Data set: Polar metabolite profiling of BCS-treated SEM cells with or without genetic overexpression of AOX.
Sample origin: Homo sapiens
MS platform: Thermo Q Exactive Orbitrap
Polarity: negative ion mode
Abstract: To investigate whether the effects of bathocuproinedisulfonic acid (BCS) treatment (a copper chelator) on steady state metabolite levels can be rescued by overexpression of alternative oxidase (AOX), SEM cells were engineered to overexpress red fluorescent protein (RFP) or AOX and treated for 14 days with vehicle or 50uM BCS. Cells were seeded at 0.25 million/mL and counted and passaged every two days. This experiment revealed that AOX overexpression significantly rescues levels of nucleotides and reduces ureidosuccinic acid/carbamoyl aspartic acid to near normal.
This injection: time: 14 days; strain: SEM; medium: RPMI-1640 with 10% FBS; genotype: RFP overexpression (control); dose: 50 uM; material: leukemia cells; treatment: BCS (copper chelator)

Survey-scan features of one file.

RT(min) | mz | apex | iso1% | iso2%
7.85 | 365.993 | 6.4e5 | - | -
7.85 | 88.004 | 4.2e5 | - | -
7.85 | 382.063 | 2.8e5 | - | -
7.85 | 403.061 | 2.0e5 | - | -
7.85 | 179.056 | 1.2e5 | - | -
7.85 | 197.978 | 1.1e5 | - | -
7.85 | 80.917 | 1.1e5 | - | -
7.85 | 183.103 | 1.0e5 | - | -
7.85 | 419.068 | 9.5e4 | - | -
7.85 | 144.030 | 9.4e4 | - | -
7.85 | 341.975 | 9.2e4 | - | -
7.85 | 185.987 | 9.1e4 | - | -
7.85 | 78.919 | 8.9e4 | - | -
7.85 | 578.931 | 8.1e4 | 47 | 19
7.85 | 155.071 | 8.0e4 | - | -
7.85 | 111.045 | 6.7e4 | - | -
7.85 | 342.045 | 6.4e4 | - | -
7.88 | 281.249 | 9.4e5 | - | -
7.88 | 279.233 | 3.7e5 | - | -
7.88 | 95.980 | 1.4e5 | - | -
7.88 | 112.999 | 6.1e4 | - | -
7.88 | 171.041 | 6.1e4 | - | -
7.88 | 118.030 | 5.9e4 | - | -
7.90 | 253.093 | 6.7e4 | - | -
7.90 | 185.112 | 1.3e5 | - | -
7.90 | 205.160 | 1.2e5 | - | -
7.90 | 404.044 | 8.7e4 | - | -
7.90 | 141.092 | 8.1e4 | - | -
7.90 | 151.997 | 8.0e4 | - | -
7.90 | 123.902 | 7.8e4 | - | -
7.90 | 84.009 | 7.1e4 | - | -
7.90 | 299.044 | 6.4e4 | - | -
7.90 | 167.038 | 6.1e4 | - | -
7.90 | 223.134 | 6.0e4 | - | -
7.93 | 163.061 | 1.2e5 | - | -
7.93 | 261.149 | 1.1e5 | - | -
7.93 | 295.885 | 1.0e5 | - | -
7.93 | 234.158 | 7.4e4 | - | -
7.93 | 466.988 | 5.9e4 | - | -
7.95 | 327.047 | 1.5e5 | - | -
7.95 | 362.040 | 7.4e5 | - | -
7.95 | 380.052 | 4.2e5 | - | -
7.95 | 362.054 | 3.0e5 | - | -
7.95 | 93.034 | 2.1e5 | - | -
7.95 | 477.069 | 1.7e5 | 17 | -
7.95 | 351.074 | 1.6e5 | - | -
7.95 | 247.994 | 1.4e5 | - | -
7.95 | 96.977 | 1.2e5 | - | -
7.95 | 377.053 | 1.0e5 | - | -
7.95 | 379.033 | 9.0e4 | - | -
7.95 | 433.080 | 8.1e4 | 15 | -
7.95 | 153.067 | 8.1e4 | - | -
7.95 | 297.883 | 6.9e4 | - | -
7.95 | 99.045 | 6.7e4 | - | -
7.97 | 380.065 | 4.3e5 | 14 | -
7.97 | 378.049 | 3.2e5 | - | -
7.97 | 287.052 | 2.7e5 | - | -
7.98 | 112.988 | 5.9e5 | - | -
7.98 | 149.009 | 8.9e4 | - | -
7.98 | 262.018 | 8.6e4 | - | -
7.98 | 199.134 | 6.8e4 | - | -
8.00 | 335.001 | 8.0e4 | - | -
8.00 | 353.009 | 3.9e5 | - | -
8.00 | 111.020 | 1.2e5 | - | -
8.00 | 197.997 | 8.0e4 | - | -
8.00 | 133.087 | 6.1e4 | - | -
8.03 | 349.014 | 4.8e5 | 17 | -
8.03 | 305.024 | 2.0e5 | - | -
8.03 | 258.023 | 1.1e5 | 13 | -
8.03 | 345.027 | 1.1e5 | - | -
8.03 | 241.145 | 7.9e4 | - | -
8.03 | 231.051 | 6.9e4 | - | -
8.03 | 365.043 | 6.7e4 | - | -
8.03 | 102.056 | 6.1e4 | - | -
8.03 | 221.082 | 5.9e4 | - | -
8.05 | 395.044 | 9.6e4 | - | -
8.05 | 71.014 | 4.0e5 | - | -
8.05 | 337.047 | 4.0e5 | - | -
8.05 | 160.991 | 3.6e5 | - | -
8.05 | 315.033 | 1.6e5 | - | -
8.05 | 189.021 | 1.3e5 | - | -
8.05 | 421.043 | 7.2e4 | - | -
8.05 | 92.928 | 6.3e4 | - | -
8.05 | 117.056 | 5.9e4 | - | -
8.05 | 354.012 | 5.9e4 | - | -
8.07 | 373.062 | 2.5e5 | 14 | -
8.07 | 446.990 | 1.5e5 | - | -
8.08 | 349.039 | 7.0e5 | - | -
8.08 | 369.013 | 4.0e5 | - | -
8.08 | 195.051 | 3.9e5 | - | -
8.08 | 197.808 | 3.6e5 | - | -
8.08 | 291.053 | 2.7e5 | 6 | -
8.08 | 266.998 | 2.1e5 | - | -
8.08 | 367.069 | 2.1e5 | - | -
8.08 | 167.021 | 2.0e5 | - | -
8.08 | 220.983 | 1.9e5 | - | -
8.08 | 377.034 | 1.7e5 | 24 | -
8.08 | 201.052 | 1.5e5 | - | -
8.08 | 163.016 | 1.4e5 | - | -
8.08 | 397.008 | 7.7e4 | - | -
8.08 | 431.031 | 6.8e4 | - | -
8.08 | 290.056 | 6.4e4 | - | -
8.08 | 366.073 | 5.9e4 | - | -
8.10 | 364.991 | 5.9e5 | - | -
8.10 | 257.981 | 5.8e5 | 13 | -
8.10 | 211.001 | 4.4e5 | - | -
8.10 | 163.018 | 4.1e5 | - | -
8.10 | 163.032 | 3.9e5 | - | -
8.10 | 163.030 | 3.2e5 | - | -
8.10 | 199.805 | 1.9e5 | - | -
8.10 | 173.082 | 1.9e5 | - | -
8.10 | 200.020 | 1.0e5 | - | -
8.10 | 394.009 | 9.1e4 | - | -
8.10 | 354.068 | 8.3e4 | - | -
8.10 | 374.113 | 7.8e4 | - | -
8.10 | 351.055 | 7.7e4 | - | -
8.10 | 447.992 | 6.2e4 | - | -
8.12 | 365.013 | 1.1e5 | - | -
8.13 | 87.009 | 9.2e5 | - | -
8.13 | 195.811 | 2.4e5 | - | -
8.13 | 353.036 | 1.9e5 | - | -
8.15 | 380.986 | 3.0e5 | 14 | -
8.15 | 329.073 | 2.6e5 | - | -
8.15 | 308.067 | 1.2e6 | - | -
8.15 | 336.062 | 1.0e6 | - | -
8.15 | 339.075 | 6.1e5 | - | -
8.15 | 104.007 | 5.6e5 | - | -
8.15 | 341.018 | 3.3e5 | - | -
8.15 | 134.987 | 2.2e5 | - | -
8.15 | 162.970 | 2.0e5 | - | -
8.15 | 271.067 | 1.7e5 | - | -
8.15 | 383.064 | 1.7e5 | - | -
8.15 | 105.008 | 1.3e5 | - | -
8.15 | 418.996 | 1.2e5 | - | -
8.15 | 338.078 | 1.2e5 | - | -
8.15 | 293.069 | 7.1e4 | - | -
8.15 | 305.051 | 6.7e4 | - | -
8.15 | 192.988 | 6.6e4 | - | -
8.17 | 376.050 | 2.1e5 | - | -
8.18 | 137.034 | 7.8e5 | - | -
8.18 | 71.014 | 5.7e5 | - | -
8.18 | 299.062 | 2.8e5 | - | -
8.18 | 124.988 | 2.6e5 | - | -
8.18 | 167.045 | 1.7e5 | - | -
8.18 | 431.057 | 9.4e4 | - | -
8.18 | 340.078 | 7.7e4 | - | -
8.18 | 248.054 | 7.1e4 | - | -
8.18 | 325.058 | 6.9e4 | - | -
8.18 | 163.041 | 6.7e4 | - | -
8.18 | 407.004 | 6.6e4 | - | -
8.20 | 643.005 | 7.9e4 | - | -
8.20 | 177.040 | 5.4e5 | - | -
8.20 | 263.058 | 5.1e5 | - | -
8.20 | 357.068 | 3.0e5 | - | -
8.20 | 350.054 | 3.0e5 | - | -
8.20 | 185.969 | 2.0e5 | - | -
8.20 | 178.992 | 1.3e5 | - | -
8.20 | 161.026 | 1.3e5 | - | -
8.20 | 181.072 | 1.2e5 | - | -
8.20 | 321.064 | 1.2e5 | - | -
8.20 | 162.839 | 1.2e5 | - | -
8.20 | 311.068 | 1.1e5 | - | -
8.20 | 326.073 | 1.1e5 | - | -
8.20 | 189.040 | 9.2e4 | - | -
8.20 | 247.047 | 9.0e4 | - | -
8.20 | 664.986 | 8.3e4 | - | -
8.20 | 133.014 | 8.2e4 | - | -
8.20 | 98.025 | 8.2e4 | - | -
8.20 | 437.071 | 7.7e4 | - | -
8.20 | 476.027 | 7.5e4 | - | -
8.20 | 389.066 | 6.8e4 | - | -
8.20 | 233.030 | 6.3e4 | - | -
8.20 | 369.067 | 6.2e4 | - | -
8.22 | 426.937 | 1.2e6 | - | -
8.22 | 586.993 | 1.1e6 | - | -
8.22 | 362.993 | 1.0e6 | - | -
8.22 | 350.976 | 8.3e5 | - | -
8.22 | 275.013 | 7.2e5 | - | -
8.22 | 228.009 | 6.0e5 | - | -
8.22 | 641.018 | 4.2e5 | - | -
8.22 | 330.046 | 2.3e5 | - | -
8.22 | 331.048 | 9.4e4 | - | -
8.23 | 353.053 | 9.8e5 | 15 | -
8.23 | 213.982 | 6.5e5 | - | -
8.23 | 352.057 | 3.6e5 | - | -
8.23 | 241.012 | 2.8e5 | - | -
8.23 | 317.032 | 2.6e5 | - | -
8.23 | 313.023 | 2.3e5 | - | -
8.23 | 239.003 | 2.2e5 | - | -
8.23 | 318.986 | 2.1e5 | - | -
8.23 | 352.070 | 2.1e5 | - | -
8.23 | 112.012 | 1.8e5 | - | -
8.23 | 349.058 | 1.6e5 | - | -
8.23 | 808.122 | 1.6e5 | - | -
8.23 | 229.959 | 1.5e5 | - | -
8.23 | 364.057 | 1.5e5 | - | -
8.23 | 183.006 | 1.4e5 | - | -
8.23 | 123.009 | 1.4e5 | - | -
8.23 | 393.048 | 1.4e5 | - | -
8.23 | 512.040 | 1.3e5 | - | -
8.23 | 403.555 | 1.2e5 | - | -
8.23 | 282.055 | 1.1e5 | - | -
8.23 | 160.842 | 1.1e5 | - | -
8.23 | 320.063 | 1.1e5 | - | -
8.23 | 325.095 | 1.0e5 | - | -
8.23 | 202.036 | 1.0e5 | - | -
8.23 | 90.028 | 8.9e4 | - | -
8.23 | 589.031 | 8.7e4 | - | -
8.23 | 364.069 | 7.1e4 | - | -
8.23 | 638.998 | 6.0e4 | - | -
8.25 | 309.046 | 1.0e6 | 14 | -
8.25 | 567.049 | 2.1e5 | - | -
8.25 | 273.073 | 1.6e5 | - | -
8.25 | 362.056 | 1.4e5 | - | -
8.25 | 281.051 | 7.5e5 | - | -
8.25 | 118.051 | 5.6e5 | - | -
8.25 | 124.988 | 3.0e5 | - | -
8.25 | 94.925 | 2.0e5 | - | -
8.25 | 246.057 | 1.8e5 | - | -
8.25 | 333.062 | 1.8e5 | - | -
8.25 | 319.994 | 1.8e5 | - | -
8.25 | 86.025 | 1.7e5 | - | -
8.25 | 152.996 | 1.7e5 | - | -
8.25 | 100.012 | 1.6e5 | - | -
8.25 | 217.048 | 1.4e5 | - | -
8.25 | 72.993 | 1.3e5 | - | -
8.25 | 458.068 | 1.1e5 | - | -
8.25 | 277.056 | 1.1e5 | - | -
8.25 | 319.048 | 9.0e4 | - | -
8.25 | 322.046 | 7.6e4 | - | -
8.25 | 551.981 | 5.9e4 | - | -
8.27 | 318.064 | 2.4e5 | 9 | -
8.27 | 342.980 | 1.5e5 | - | -
8.28 | 334.059 | 7.1e5 | - | -
8.28 | 289.037 | 6.2e5 | 11 | -
8.28 | 244.023 | 3.5e5 | - | -
8.28 | 323.043 | 3.2e5 | - | -
8.28 | 179.056 | 2.6e5 | - | -
8.28 | 92.928 | 2.5e5 | - | -
8.28 | 351.038 | 2.4e5 | - | -
8.28 | 227.015 | 1.9e5 | - | -
8.28 | 513.024 | 1.7e5 | - | -
8.28 | 643.005 | 1.3e5 | - | -
8.28 | 246.021 | 1.1e5 | - | -
8.28 | 243.009 | 9.1e4 | - | -
8.28 | 343.052 | 8.6e4 | - | -
8.28 | 230.067 | 7.7e4 | - | -
8.28 | 310.998 | 7.6e4 | - | -
8.28 | 322.979 | 6.1e4 | - | -
8.30 | 319.031 | 3.8e5 | - | -
8.30 | 361.057 | 1.0e5 | - | -
8.30 | 381.080 | 1.0e5 | - | -
8.30 | 249.025 | 1.3e6 | 9 | 1
8.30 | 216.993 | 8.1e5 | - | -
8.30 | 130.023 | 7.2e5 | - | -
8.30 | 196.986 | 4.7e5 | - | -
8.30 | 389.052 | 3.6e5 | - | -
8.30 | 362.054 | 3.5e5 | - | -
8.30 | 175.044 | 3.3e5 | - | -
8.30 | 114.019 | 2.7e5 | - | -
8.30 | 222.991 | 2.2e5 | - | -
8.30 | 198.983 | 2.1e5 | - | -
8.30 | 288.041 | 1.9e5 | - | -
8.30 | 305.015 | 1.7e5 | - | -
8.30 | 132.868 | 1.4e5 | - | -
8.30 | 214.012 | 1.3e5 | - | -
8.30 | 361.022 | 1.3e5 | - | -
8.30 | 178.975 | 1.1e5 | - | -
8.30 | 275.041 | 1.0e5 | - | -
8.30 | 534.022 | 9.9e4 | - | -
8.30 | 86.001 | 9.7e4 | - | -
8.30 | 148.994 | 9.7e4 | - | -
8.30 | 346.030 | 9.0e4 | - | -
8.30 | 373.022 | 8.8e4 | - | -
8.30 | 616.088 | 8.6e4 | - | -
8.30 | 294.010 | 8.2e4 | - | -
8.30 | 299.022 | 7.4e4 | - | -
8.30 | 382.965 | 7.2e4 | - | -
8.30 | 449.038 | 6.0e4 | - | -
8.33 | 144.006 | 1.0e6 | - | -
8.33 | 390.036 | 9.1e5 | - | -
8.33 | 345.027 | 8.1e5 | - | -
8.33 | 336.058 | 3.4e5 | - | -
8.33 | 158.993 | 3.2e5 | - | -
8.33 | 371.047 | 2.3e5 | - | -
8.33 | 344.030 | 1.9e5 | - | -
8.33 | 172.025 | 1.4e5 | - | -
8.33 | 344.043 | 1.1e5 | 8 | -
8.33 | 346.059 | 1.0e5 | - | -
8.33 | 438.967 | 9.0e4 | - | -
8.33 | 360.038 | 8.8e4 | - | -
8.33 | 385.051 | 8.2e4 | - | -
8.33 | 398.057 | 7.7e4 | - | -
8.33 | 333.027 | 6.3e4 | - | -
8.33 | 255.062 | 6.0e4 | - | -
8.35 | 379.033 | 7.1e5 | 20 | -
8.35 | 374.054 | 4.3e5 | 21 | -
8.35 | 390.048 | 1.1e6 | - | -
8.35 | 145.062 | 6.1e5 | - | -
8.35 | 100.040 | 2.1e5 | - | -
8.35 | 378.036 | 1.9e5 | - | -
8.35 | 342.045 | 1.2e5 | - | -
8.35 | 357.032 | 8.3e4 | - | -
8.35 | 249.991 | 8.2e4 | - | -
8.35 | 293.051 | 7.5e4 | - | -
8.35 | 358.016 | 6.9e4 | 17 | -
8.35 | 422.054 | 6.3e4 | - | -
8.35 | 382.034 | 6.1e4 | - | -
8.35 | 244.985 | 5.9e4 | - | -
8.37 | 257.981 | 1.2e6 | 13 | 17
8.37 | 364.991 | 9.7e5 | 17 | -
8.37 | 358.039 | 1.3e5 | - | -
8.37 | 260.992 | 1.3e5 | - | -
8.37 | 586.992 | 1.0e5 | - | -
8.37 | 350.976 | 7.1e4 | - | -
8.37 | 276.987 | 6.9e4 | - | -
8.38 | 160.025 | 8.7e5 | - | -
8.38 | 407.063 | 1.9e5 | - | -
8.38 | 391.052 | 1.7e5 | - | -
8.38 | 366.068 | 1.7e5 | - | -
8.38 | 247.994 | 1.6e5 | - | -
8.38 | 226.018 | 1.4e5 | - | -
8.38 | 216.032 | 1.1e5 | - | -
8.38 | 294.993 | 8.6e4 | - | -
8.38 | 407.027 | 8.1e4 | - | -
8.38 | 423.005 | 7.0e4 | - | -
8.38 | 112.004 | 6.3e4 | - | -
8.40 | 404.044 | 1.3e5 | - | -
8.40 | 409.043 | 9.8e5 | 15 | 6
8.40 | 408.060 | 6.6e5 | 14 | -
8.40 | 403.061 | 3.2e5 | 30 | -
8.40 | 408.046 | 2.8e5 | - | -
8.40 | 397.043 | 1.4e5 | - | -
8.40 | 116.035 | 1.4e5 | - | -
8.40 | 375.998 | 1.3e5 | - | -
8.40 | 137.024 | 1.1e5 | - | -
8.40 | 389.064 | 9.1e4 | - | -
8.40 | 242.176 | 8.4e4 | - | -
8.40 | 112.999 | 8.0e4 | - | -
8.40 | 380.051 | 7.5e4 | - | -
8.40 | 441.015 | 7.2e4 | - | -
8.40 | 383.065 | 7.1e4 | - | -
8.42 | 406.043 | 2.8e5 | - | -
8.42 | 427.053 | 1.6e5 | 20 | -
8.42 | 426.070 | 1.1e5 | - | -
8.43 | 392.064 | 1.4e5 | - | -
8.43 | 405.047 | 9.4e4 | - | -
8.43 | 347.074 | 8.0e4 | - | -
8.43 | 269.248 | 7.2e4 | - | -
8.43 | 379.015 | 6.8e4 | - | -
8.43 | 305.070 | 6.5e4 | - | -
8.43 | 111.045 | 6.4e4 | - | -
8.45 | 664.119 | 1.8e5 | - | -
8.45 | 578.949 | 7.9e4 | - | -
8.45 | 382.063 | 3.2e5 | - | -
8.45 | 134.046 | 1.4e5 | - | -
8.45 | 244.046 | 1.0e5 | - | -
8.45 | 185.987 | 1.0e5 | - | -
8.45 | 419.988 | 9.1e4 | - | -
8.45 | 155.018 | 7.5e4 | - | -
8.45 | 423.060 | 6.4e4 | - | -
8.45 | 164.035 | 6.2e4 | - | -
8.47 | 424.054 | 7.4e4 | - | -
8.48 | 154.014 | 9.1e5 | - | -
8.48 | 121.029 | 7.1e5 | - | -
8.48 | 136.004 | 3.0e5 | - | -
8.48 | 353.009 | 5.9e4 | - | -
8.50 | 304.067 | 4.7e5 | - | -
8.50 | 136.040 | 2.4e5 | - | -
8.50 | 348.057 | 1.9e5 | - | -
8.50 | 183.103 | 1.0e5 | - | -
8.50 | 372.971 | 9.1e4 | - | -
8.50 | 199.097 | 8.4e4 | - | -
8.50 | 231.051 | 8.4e4 | - | -
8.50 | 246.024 | 6.9e4 | - | -
8.50 | 290.088 | 6.8e4 | - | -
8.53 | 112.988 | 8.1e5 | - | -
8.53 | 101.061 | 3.3e5 | - | -
8.53 | 141.980 | 1.3e5 | - | -
8.53 | 151.994 | 1.0e5 | - | -
8.53 | 172.958 | 7.9e4 | - | -
8.53 | 562.954 | 6.2e4 | - | -
8.53 | 100.004 | 6.1e4 | - | -
8.53 | 506.980 | 6.0e4 | - | -
8.55 | 546.957 | 7.5e4 | 37 | -
8.55 | 323.062 | 1.6e5 | - | -
8.55 | 159.103 | 7.9e4 | - | -
8.55 | 327.057 | 6.9e4 | - | -
8.55 | 390.982 | 6.3e4 | - | -
8.55 | 123.902 | 6.3e4 | - | -
8.58 | 166.054 | 2.9e5 | - | -
8.58 | 200.020 | 8.5e4 | - | -
8.58 | 200.174 | 8.2e4 | - | -
8.61 | 155.000 | 3.0e5 | - | -
8.61 | 143.071 | 2.3e5 | - | -
8.61 | 74.991 | 2.0e5 | - | -
8.61 | 201.052 | 1.4e5 | - | -
8.61 | 561.970 | 1.1e5 | - | -
8.61 | 309.102 | 1.0e5 | - | -
8.61 | 500.125 | 7.7e4 | - | -
